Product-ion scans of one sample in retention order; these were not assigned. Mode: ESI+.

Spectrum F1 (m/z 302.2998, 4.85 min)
84.0576 : 803, 88.0596 : 1323, 106.0705 : 1410, 117.9759 : 564, 130.0491 : 933, 133.0625 : 825, 145.0744 : 825, 169.9305 : 673, 174.0390 : 803, 182.9261 : 629, 201.0730 : 629, 215.0545 : 1128, 216.9106 : 911, 224.1107 : 889, 230.8810 : 694, 240.2626 : 521, 242.1165 : 1432, 266.9323 : 889, 284.2871 : 564, 300.1292 : 673, 302.2980 : 10000

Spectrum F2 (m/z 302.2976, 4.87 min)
84.9419 : 411, 86.0886 : 411, 88.0578 : 1857, 102.0733 : 474, 106.0695 : 1880, 139.0601 : 308, 141.9828 : 269, 164.9195 : 174, 174.8848 : 229, 176.9262 : 411, 179.8666 : 261, 180.0471 : 442, 188.0396 : 166, 197.0371 : 284, 199.0278 : 324, 230.9766 : 308, 240.2654 : 419, 252.9378 : 316, 257.7692 : 221, 258.2653 : 261, 259.1169 : 166, 277.0877 : 300, 284.2871 : 1027, 285.2676 : 284, 286.2988 : 332, 296.9932 : 316, 302.2982 : 10000

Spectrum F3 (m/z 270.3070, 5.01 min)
82.9240 : 783, 90.9590 : 623, 102.1095 : 1157, 125.0761 : 676, 134.9584 : 587, 140.0524 : 783, 149.0930 : 516, 150.9259 : 623, 162.9093 : 551, 163.0054 : 676, 167.1291 : 1210, 171.0687 : 659, 185.1932 : 516, 186.2089 : 3523, 187.2098 : 676, 196.9355 : 729, 212.2294 : 516, 212.9016 : 427, 213.9248 : 1423, 233.0660 : 747, 252.8949 : 551, 254.2365 : 2510, 268.1507 : 961, 270.3047 : 10000

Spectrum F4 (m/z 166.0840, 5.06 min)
80.0292 : 814, 84.9204 : 814, 84.9409 : 10000, 95.0429 : 891, 103.0358 : 2264, 120.0619 : 3792, 122.0418 : 916, 125.0527 : 1069, 130.9884 : 1654, 131.0366 : 840, 143.9841 : 865, 148.0714 : 1043, 156.9899 : 992, 164.0791 : 534

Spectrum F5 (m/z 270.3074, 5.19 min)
80.0284 : 213, 84.9401 : 380, 85.0810 : 333, 86.0432 : 156, 100.0922 : 182, 102.1105 : 198, 132.9144 : 234, 153.8952 : 177, 184.1929 : 250, 186.2091 : 2642, 187.0816 : 182, 187.2108 : 198, 188.9063 : 130, 195.1139 : 177, 196.9261 : 109, 201.0718 : 172, 204.0587 : 172, 205.0293 : 192, 224.9190 : 224, 226.8944 : 192, 228.0132 : 146, 234.8505 : 265, 254.2376 : 146, 270.3062 : 10000

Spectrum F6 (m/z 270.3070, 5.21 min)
85.0838 : 95, 86.0857 : 97, 94.0105 : 90, 100.0950 : 81, 102.1107 : 581, 102.9346 : 57, 114.1140 : 161, 135.9871 : 128, 145.9972 : 77, 152.9746 : 95, 160.9096 : 154, 184.1949 : 258, 185.1979 : 55, 186.2080 : 2057, 187.2119 : 311, 187.9217 : 79, 211.9865 : 70, 231.1304 : 75, 249.0790 : 110, 268.2987 : 95, 270.3076 : 10000

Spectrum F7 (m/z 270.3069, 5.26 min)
83.0622 : 67, 85.0809 : 124, 102.1088 : 200, 105.0558 : 71, 114.8992 : 62, 152.9348 : 87, 156.0635 : 111, 160.9101 : 91, 180.0222 : 100, 184.1915 : 273, 186.1049 : 84, 186.2109 : 2101, 186.8708 : 64, 187.2113 : 337, 196.9691 : 89, 213.0186 : 84, 229.0276 : 69, 247.0480 : 84, 250.9333 : 78, 270.3069 : 10000

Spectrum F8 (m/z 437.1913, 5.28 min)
128.9404 : 1555, 156.9197 : 474, 162.9068 : 559, 164.9048 : 498, 168.9210 : 389, 179.0016 : 462, 180.8824 : 450, 190.8982 : 437, 204.0043 : 510, 204.9245 : 401, 221.0980 : 474, 229.0371 : 462, 232.8989 : 450, 243.1165 : 413, 254.9119 : 656, 281.0303 : 450, 283.8650 : 498, 290.9518 : 401, 303.9996 : 304, 316.9675 : 292, 350.0059 : 486, 354.1508 : 474, 382.7941 : 316, 433.8805 : 267, 435.2664 : 280, 437.1917 : 10000

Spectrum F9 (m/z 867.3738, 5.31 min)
75.0359 : 339, 90.9566 : 702, 226.9390 : 565, 243.0153 : 428, 340.1670 : 403, 391.6825 : 387, 404.8315 : 299, 406.9033 : 315, 412.2493 : 371, 437.1892 : 734, 444.0847 : 315, 453.1643 : 10000, 453.4163 : 396, 454.1666 : 1598, 455.1620 : 1824, 458.9345 : 258, 460.8610 : 387, 466.1561 : 307, 471.8088 : 307, 514.8775 : 339, 528.8530 : 266, 533.8329 : 379, 537.7983 : 274, 545.0087 : 315, 577.3331 : 258, 596.7990 : 347, 624.8965 : 331, 653.8640 : 266, 662.9742 : 379, 672.7939 : 266, 691.1060 : 307, 697.7193 : 291, 707.8524 : 258, 725.9068 : 307, 795.0343 : 323, 849.3521 : 549

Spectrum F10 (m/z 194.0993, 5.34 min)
80.9729 : 529, 91.0350 : 622, 94.0217 : 513, 95.0312 : 824, 98.0456 : 1166, 107.0344 : 5630, 107.0689 : 498, 108.0341 : 513, 121.0106 : 917, 124.9723 : 591, 134.0460 : 762, 134.8996 : 653, 135.0290 : 10000, 139.0208 : 700, 140.9437 : 435, 148.9557 : 606, 149.0758 : 529, 168.9667 : 529, 178.0179 : 715

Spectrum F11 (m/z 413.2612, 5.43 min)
81.0134 : 619, 85.0090 : 687, 91.0361 : 619, 92.0375 : 584, 107.0672 : 533, 119.0694 : 10000, 120.0717 : 1323, 120.9432 : 636, 133.0434 : 704, 135.0646 : 1719, 152.8866 : 721, 164.9077 : 395, 166.9272 : 1683, 176.9227 : 481, 188.9050 : 773, 194.0092 : 945, 196.9433 : 602, 204.9722 : 670, 220.9257 : 739, 274.9259 : 619, 290.1176 : 533, 295.1398 : 567, 307.0800 : 378, 307.8565 : 567, 308.1351 : 670, 331.2188 : 619, 351.1479 : 498, 362.1700 : 584, 376.2808 : 481, 386.0055 : 550, 413.2599 : 4089

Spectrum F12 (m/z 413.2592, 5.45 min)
91.0362 : 402, 107.0691 : 641, 119.0687 : 10000, 135.0684 : 1630, 141.0537 : 232, 160.9516 : 371, 203.8899 : 224, 213.1885 : 247, 215.9376 : 293, 236.0541 : 510, 236.9171 : 232, 242.9224 : 301, 246.9024 : 232, 251.0927 : 316, 284.8629 : 286, 302.8773 : 224, 315.2240 : 270, 330.8470 : 270, 340.9799 : 278, 347.2121 : 371, 355.2608 : 348, 368.9614 : 239, 370.8815 : 247, 390.8655 : 286, 408.8384 : 239, 413.2621 : 1521

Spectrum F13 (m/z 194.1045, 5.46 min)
95.0300 : 1459, 104.0341 : 587, 105.0508 : 486, 107.0320 : 3218, 108.0330 : 572, 121.0142 : 358, 131.9863 : 558, 135.0278 : 10000, 136.0291 : 1173, 149.0656 : 587, 194.1018 : 472

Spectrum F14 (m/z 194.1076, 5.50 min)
83.9147 : 624, 96.0316 : 1084, 100.0026 : 608, 103.9899 : 394, 107.0317 : 5107, 108.0351 : 1774, 133.0527 : 1035, 135.0273 : 10000, 136.0336 : 2842, 152.9406 : 1051, 174.8917 : 640, 194.1053 : 1412

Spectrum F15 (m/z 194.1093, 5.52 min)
103.0373 : 655, 105.9235 : 811, 107.0303 : 5205, 108.0345 : 776, 108.8699 : 500, 134.9754 : 690, 135.0287 : 10000, 136.0338 : 1276, 138.1389 : 448, 148.0973 : 465, 152.0573 : 603, 152.9338 : 690, 163.0476 : 603

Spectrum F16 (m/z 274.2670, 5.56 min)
84.9385 : 606, 88.0600 : 1818, 100.0550 : 757, 106.0694 : 2986, 107.0749 : 1039, 125.0740 : 887, 142.1463 : 498, 153.0807 : 714, 179.9261 : 693, 203.0877 : 1082, 224.9200 : 563, 230.1257 : 887, 242.9449 : 1039, 256.2595 : 1884, 272.3136 : 844, 274.2671 : 10000

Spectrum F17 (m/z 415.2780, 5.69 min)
93.0494 : 168, 109.0857 : 221, 117.0561 : 138, 119.0721 : 638, 121.0824 : 177, 123.0687 : 113, 124.0574 : 163, 133.0876 : 130, 135.0650 : 130, 135.1016 : 185, 147.1015 : 254, 161.0776 : 121, 161.1207 : 204, 174.1319 : 108, 186.1170 : 133, 191.1337 : 113, 197.0044 : 135, 201.1550 : 124, 209.0113 : 108, 211.1358 : 130, 215.1627 : 138, 219.1626 : 119, 243.1996 : 190, 256.8882 : 127, 261.1765 : 155, 275.1931 : 199, 279.1986 : 113, 315.2300 : 133, 321.2486 : 110, 352.0802 : 144, 357.2721 : 1091, 358.2793 : 370, 372.9169 : 135, 397.2623 : 144, 413.2300 : 237, 415.2791 : 10000

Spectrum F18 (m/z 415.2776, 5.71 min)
81.0502 : 181, 85.0458 : 108, 95.0666 : 201, 101.0433 : 81, 109.0842 : 305, 119.0687 : 263, 121.0839 : 182, 133.0875 : 87, 135.1041 : 267, 136.1042 : 100, 147.1042 : 371, 149.1187 : 252, 159.1046 : 87, 161.1182 : 292, 162.1203 : 107, 175.1337 : 145, 181.1085 : 205, 182.1176 : 88, 189.1495 : 224, 201.1498 : 172, 215.1651 : 156, 221.1436 : 348, 229.1876 : 101, 235.1562 : 127, 247.1616 : 226, 248.1612 : 111, 249.1733 : 91, 275.1960 : 133, 321.2544 : 128, 339.2628 : 105, 357.2728 : 1217, 358.2787 : 501, 395.2218 : 228, 396.2241 : 226, 413.2295 : 641, 415.2780 : 10000

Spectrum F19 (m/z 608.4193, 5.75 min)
135.1018 : 271, 161.1180 : 242, 175.1381 : 229, 195.1250 : 262, 221.1413 : 298, 339.2634 : 632, 357.2743 : 10000, 358.2760 : 1907, 359.2754 : 557, 394.2658 : 259, 421.2768 : 372, 431.2437 : 1642, 432.2474 : 414, 449.2552 : 1998, 450.2561 : 390, 467.2677 : 1229, 468.2666 : 425

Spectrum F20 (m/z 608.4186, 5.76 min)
81.0530 : 208, 121.0854 : 362, 147.1054 : 315, 161.1209 : 332, 163.1342 : 377, 181.1137 : 248, 193.1120 : 350, 201.1574 : 216, 215.1673 : 424, 221.1450 : 563, 243.2025 : 327, 247.1559 : 268, 248.1652 : 216, 249.1816 : 203, 261.1737 : 298, 263.1909 : 218, 339.2650 : 372, 357.2733 : 10000, 358.2748 : 3635, 359.2772 : 360, 394.2574 : 332, 403.2633 : 216, 403.7704 : 310, 412.2701 : 749, 412.7785 : 546, 413.2352 : 360, 431.2444 : 1970, 432.2468 : 742, 449.2552 : 3706, 450.2586 : 746, 467.2630 : 1565, 468.2674 : 288

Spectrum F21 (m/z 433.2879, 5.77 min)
79.0352 : 367, 91.0369 : 392, 95.0682 : 611, 107.0675 : 530, 109.0832 : 399, 121.0848 : 583, 133.0864 : 597, 135.1001 : 1028, 141.0787 : 403, 147.1004 : 664, 148.1104 : 307, 149.1230 : 590, 161.1198 : 614, 176.1382 : 417, 181.1085 : 530, 189.1514 : 321, 193.1082 : 413, 195.1266 : 717, 201.1527 : 555, 203.1677 : 420, 211.1412 : 597, 215.1696 : 1116, 243.1992 : 448, 247.1614 : 664, 275.1930 : 939, 301.2051 : 540, 339.2626 : 311, 340.2769 : 364, 357.2741 : 6553, 358.2755 : 2087, 395.2218 : 2291, 396.2281 : 815, 397.2257 : 357, 413.2330 : 5396, 414.2368 : 2313, 431.2433 : 10000

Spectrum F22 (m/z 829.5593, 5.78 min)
357.2729 : 267, 415.2772 : 518, 416.2818 : 392, 437.1897 : 3230, 437.2602 : 10000, 438.1937 : 1066, 438.2637 : 4036, 439.2055 : 248, 439.2713 : 939, 455.2755 : 515, 758.5003 : 208, 829.5629 : 728

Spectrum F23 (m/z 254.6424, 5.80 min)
83.0696 : 1447, 91.0361 : 1954, 93.0508 : 1320, 95.0713 : 1294, 107.0685 : 3376, 109.0847 : 2588, 114.0177 : 1726, 123.0277 : 1320, 130.0303 : 2107, 143.0486 : 1294, 144.0489 : 2133, 147.1014 : 1573, 150.0468 : 2234, 158.0652 : 1345, 161.1211 : 2056, 169.0593 : 1294, 170.0641 : 3630, 171.0735 : 2512, 176.1411 : 1472, 181.0387 : 2183, 184.0813 : 1903, 189.0245 : 2006, 193.0873 : 1345, 197.0987 : 3757, 198.1015 : 4517, 201.1105 : 1472, 207.1098 : 3401, 214.0803 : 1700, 216.1128 : 4568, 225.1222 : 10000, 233.0721 : 2385, 234.1297 : 6904, 237.1325 : 2615

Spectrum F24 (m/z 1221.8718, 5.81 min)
437.2610 : 5298, 438.2630 : 1299, 455.2729 : 254, 757.5204 : 210, 823.5401 : 335, 824.5464 : 1477, 825.5504 : 1331, 826.5385 : 353, 829.5565 : 10000, 830.5629 : 4312, 831.5651 : 1553, 832.5587 : 470

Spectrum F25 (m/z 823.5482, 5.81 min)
81.0505 : 631, 183.1001 : 631, 287.1937 : 831, 396.2030 : 714, 413.2351 : 681, 415.2807 : 1511, 416.2915 : 1677, 417.2722 : 714, 431.2447 : 5317, 431.2767 : 3472, 432.2666 : 814, 433.3030 : 665, 435.2504 : 648, 437.1917 : 5117, 437.2593 : 10000, 438.2493 : 1130, 439.2644 : 681, 449.2502 : 6777, 450.2535 : 1628, 467.2555 : 3008, 468.2758 : 1096, 561.3235 : 648, 591.3854 : 1329, 591.8685 : 665, 600.3717 : 947, 600.8769 : 731, 609.3865 : 1378, 609.8792 : 797, 610.3812 : 1395, 618.3840 : 748, 619.8842 : 681, 626.8954 : 1080, 627.3735 : 797, 627.4019 : 847, 627.8908 : 3438, 823.5439 : 8818

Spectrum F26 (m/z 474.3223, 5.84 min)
80.9288 : 2260, 119.0679 : 657, 123.1042 : 593, 135.1028 : 737, 137.0905 : 625, 140.0540 : 2147, 162.9934 : 609, 176.1492 : 945, 250.1673 : 1138, 251.1791 : 481, 272.8906 : 481, 291.1518 : 705, 296.0727 : 529, 301.1309 : 593, 326.1809 : 481, 327.1563 : 625, 356.1700 : 465, 395.2186 : 1426, 396.2269 : 1122, 396.8971 : 1138, 404.2267 : 753, 413.2357 : 6650, 414.2301 : 545, 415.2821 : 10000, 416.2853 : 3799, 417.2722 : 609, 431.2445 : 6587, 432.2468 : 1122, 433.2849 : 1202, 434.2804 : 657, 437.2584 : 1426, 444.1413 : 545, 449.2575 : 4231, 455.3449 : 513, 467.2631 : 2035, 468.2678 : 673

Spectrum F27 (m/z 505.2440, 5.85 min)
79.0359 : 1042, 100.9907 : 1066, 105.0705 : 569, 118.0713 : 853, 157.0094 : 806, 185.1153 : 592, 206.1310 : 806, 243.1001 : 687, 249.0957 : 782, 379.2076 : 853, 395.1250 : 640, 398.2563 : 711, 413.2312 : 1493, 414.2458 : 829, 415.2797 : 1304, 416.2668 : 782, 419.2574 : 474, 425.1828 : 900, 427.2054 : 1470, 431.2328 : 1351, 435.2867 : 592, 437.1848 : 877, 437.2588 : 10000, 438.2669 : 3081, 449.2504 : 758, 455.2914 : 1422, 457.2964 : 924, 467.2646 : 806, 502.3850 : 877, 503.3743 : 806

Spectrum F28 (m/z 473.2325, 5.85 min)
80.9275 : 538, 83.0408 : 918, 140.0542 : 1456, 144.0276 : 585, 264.0965 : 775, 323.1609 : 823, 329.1411 : 585, 366.1903 : 665, 381.1847 : 791, 395.2155 : 1313, 413.2369 : 1519, 414.2215 : 617, 415.2806 : 10000, 416.2834 : 1060, 418.8551 : 364, 422.2440 : 570, 431.2361 : 2991, 432.2449 : 681, 433.3011 : 316, 433.7625 : 443, 434.2890 : 538, 437.2643 : 1519, 438.2537 : 443, 439.2511 : 1124, 441.7439 : 538, 449.2538 : 4067, 450.2550 : 617, 467.2607 : 1425, 471.2195 : 538

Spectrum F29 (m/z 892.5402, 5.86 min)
185.0776 : 861, 255.1469 : 742, 357.2685 : 718, 361.2620 : 1364, 380.1319 : 837, 394.3130 : 837, 416.2777 : 2009, 437.2626 : 10000, 438.2330 : 1459, 438.2643 : 2201, 439.2886 : 1220, 441.0531 : 718, 467.2155 : 1172, 473.2438 : 909, 495.2221 : 1866, 496.2219 : 1172, 497.2156 : 2991, 498.2152 : 885, 499.2317 : 1005, 500.2661 : 4592, 500.9809 : 1244, 501.2586 : 957, 505.2427 : 1650, 517.2350 : 837, 559.8240 : 861, 561.3032 : 837, 572.1487 : 1578, 698.3068 : 742, 707.1769 : 1077, 756.2061 : 1244, 845.5237 : 9927, 846.5408 : 1986, 847.5319 : 1747, 851.5393 : 9570, 852.5806 : 742, 853.2662 : 1053

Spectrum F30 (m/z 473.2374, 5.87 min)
80.9322 : 995, 107.0673 : 1111, 140.0516 : 1805, 202.0121 : 856, 229.1100 : 972, 249.1439 : 787, 268.1156 : 764, 310.0858 : 1042, 338.0033 : 949, 355.9481 : 856, 357.2647 : 1343, 371.1695 : 810, 395.2260 : 1250, 396.2174 : 555, 413.2347 : 1782, 415.2753 : 10000, 416.2814 : 5625, 429.2892 : 764, 431.2490 : 4490, 433.2864 : 2130, 437.2693 : 3958, 439.2567 : 741, 449.2556 : 2522, 450.2502 : 1250, 450.7256 : 856, 451.7584 : 995, 467.2589 : 579, 470.2386 : 1019

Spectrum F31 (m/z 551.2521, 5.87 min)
135.1026 : 418, 137.1528 : 406, 157.0654 : 860, 158.0761 : 526, 158.9518 : 860, 163.0173 : 585, 223.0993 : 358, 287.1509 : 609, 315.1430 : 609, 336.8635 : 418, 358.2070 : 370, 365.7703 : 562, 379.2531 : 466, 393.1565 : 418, 395.1930 : 466, 415.2739 : 1087, 416.2622 : 406, 436.4347 : 621, 437.2637 : 10000, 438.2677 : 2568, 439.2673 : 394, 449.2661 : 442, 455.2680 : 1505, 456.1905 : 454, 459.6889 : 776, 467.2900 : 430, 471.2555 : 502, 472.2042 : 538, 477.6925 : 514, 493.2036 : 502, 505.2517 : 2426, 508.1729 : 490, 512.8135 : 418, 516.2244 : 478, 519.1838 : 358, 525.0939 : 346

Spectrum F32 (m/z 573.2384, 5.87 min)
103.0370 : 572, 185.1189 : 624, 185.1530 : 537, 199.0251 : 988, 236.1361 : 1040, 391.2036 : 503, 395.2230 : 745, 413.2448 : 520, 414.2437 : 468, 416.2756 : 468, 430.7345 : 572, 432.2503 : 953, 436.2421 : 520, 437.1977 : 815, 437.2598 : 10000, 438.2625 : 1993, 439.2585 : 364, 439.2894 : 901, 448.9589 : 381, 449.1392 : 381, 449.2689 : 815, 467.2619 : 676, 469.2701 : 537, 471.2432 : 416, 505.2602 : 1057, 506.2555 : 347, 507.2328 : 381, 513.1694 : 364, 524.2452 : 555, 535.1398 : 468, 547.2227 : 381, 557.2086 : 537

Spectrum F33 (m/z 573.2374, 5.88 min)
90.9589 : 894, 128.9344 : 561, 140.0536 : 998, 161.0079 : 1705, 203.1661 : 998, 204.1002 : 748, 225.1552 : 728, 240.9083 : 790, 247.1532 : 748, 312.1982 : 873, 317.1041 : 478, 369.9749 : 1060, 410.1638 : 915, 416.0317 : 686, 422.2766 : 998, 431.2471 : 707, 437.2607 : 10000, 438.2617 : 2017, 439.2781 : 1351, 457.1438 : 561, 479.1973 : 437, 489.2145 : 540, 492.7812 : 457, 496.1586 : 561, 502.1192 : 665, 505.2554 : 2703, 506.2531 : 1434, 529.2206 : 790, 531.1749 : 437, 541.2372 : 915, 542.6990 : 1268, 563.8445 : 665, 564.3328 : 707

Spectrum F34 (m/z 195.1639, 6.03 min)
77.0139 : 714, 84.0669 : 1030, 98.0425 : 648, 107.0315 : 4651, 109.0833 : 548, 127.0701 : 615, 135.0281 : 10000, 136.0403 : 648, 139.0932 : 1677, 140.1016 : 880, 140.9328 : 598, 154.0613 : 731, 156.0573 : 332, 166.8517 : 532, 175.0747 : 648

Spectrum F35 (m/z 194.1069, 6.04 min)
79.0325 : 362, 95.9580 : 552, 107.0316 : 10000, 114.9905 : 845, 121.0944 : 862, 135.0286 : 8638, 136.0317 : 1086, 139.0953 : 621, 139.9512 : 673, 149.0564 : 621, 152.1087 : 1104, 168.0202 : 828

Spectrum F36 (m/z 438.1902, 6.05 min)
97.9714 : 3875, 121.0828 : 5500, 138.9252 : 4500, 140.9524 : 3125, 186.8970 : 3125, 192.9324 : 4875, 200.9406 : 3500, 203.9169 : 4625, 205.0767 : 8129, 232.9993 : 4625, 234.8298 : 2750, 236.8484 : 7250, 236.9151 : 3875, 249.0639 : 5750, 294.1489 : 4375, 299.8825 : 4000, 303.1196 : 6125, 306.1534 : 7629, 358.2765 : 3625, 367.7970 : 2500, 370.1325 : 6500, 394.1599 : 6125, 438.1953 : 10000

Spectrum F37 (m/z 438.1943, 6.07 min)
98.9725 : 5169, 156.9481 : 6835, 157.9821 : 6835, 164.9067 : 5500, 186.8976 : 8669, 198.9537 : 6335, 232.8962 : 5669, 233.0945 : 6000, 236.9431 : 7169, 263.0118 : 8000, 280.1046 : 6335, 295.2305 : 6000, 303.1117 : 10000, 310.1316 : 5500, 358.2743 : 8000, 383.1058 : 4169, 391.2087 : 5669, 397.3298 : 3835

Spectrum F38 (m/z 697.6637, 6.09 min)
158.9105 : 785, 160.9626 : 1488, 205.9905 : 806, 216.8534 : 640, 226.8902 : 806, 226.9449 : 1757, 254.8842 : 868, 258.9875 : 785, 287.2281 : 785, 302.8846 : 764, 316.9930 : 785, 352.9234 : 1426, 354.8910 : 1116, 360.3170 : 10000, 361.3205 : 3450, 364.9575 : 703, 366.8829 : 682, 385.0886 : 661, 391.1010 : 682, 412.1371 : 992, 429.1630 : 682, 435.9358 : 723, 437.2562 : 703, 438.1945 : 744, 440.2018 : 909, 452.7903 : 661, 460.8579 : 930, 488.8914 : 703, 510.2464 : 661, 512.2330 : 1343, 521.2075 : 682, 561.1793 : 744, 581.2140 : 806, 592.3607 : 909, 594.7339 : 826, 638.3199 : 764

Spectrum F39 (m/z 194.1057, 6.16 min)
79.0316 : 660, 91.0377 : 364, 93.0500 : 458, 95.0294 : 1078, 96.0514 : 768, 98.0366 : 337, 101.9692 : 687, 105.0500 : 539, 107.0317 : 8101, 108.0395 : 485, 118.9003 : 472, 122.0698 : 485, 123.0650 : 539, 128.0014 : 526, 129.9392 : 296, 132.8898 : 553, 133.0050 : 512, 135.0284 : 10000, 136.0323 : 1064, 136.0756 : 431, 139.0708 : 378, 152.1018 : 431, 192.0676 : 418

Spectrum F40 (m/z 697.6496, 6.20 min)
90.9589 : 3333, 158.9469 : 667, 164.9035 : 687, 214.9589 : 788, 218.9131 : 828, 222.9276 : 545, 226.9395 : 2910, 260.0273 : 1030, 260.9783 : 1354, 284.9323 : 1071, 287.0097 : 687, 288.8387 : 707, 300.8889 : 788, 302.8995 : 646, 332.9142 : 889, 338.3000 : 728, 360.3183 : 10000, 360.8463 : 728, 361.3267 : 2020, 362.3277 : 909, 362.8605 : 606, 378.8496 : 667, 384.0528 : 646, 424.8300 : 728, 424.8972 : 545, 427.1232 : 748, 436.8730 : 606, 437.2715 : 1152, 448.8407 : 646, 459.2457 : 828, 478.9239 : 707, 501.1743 : 909, 512.8033 : 990, 564.8472 : 808, 612.0059 : 788, 695.3566 : 566

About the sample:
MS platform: maXis
Strain: Lachnospiraceae sp. ICM7
Run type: medium control
Time: 72 h anaerobic incubation
Extract: methanol
Method: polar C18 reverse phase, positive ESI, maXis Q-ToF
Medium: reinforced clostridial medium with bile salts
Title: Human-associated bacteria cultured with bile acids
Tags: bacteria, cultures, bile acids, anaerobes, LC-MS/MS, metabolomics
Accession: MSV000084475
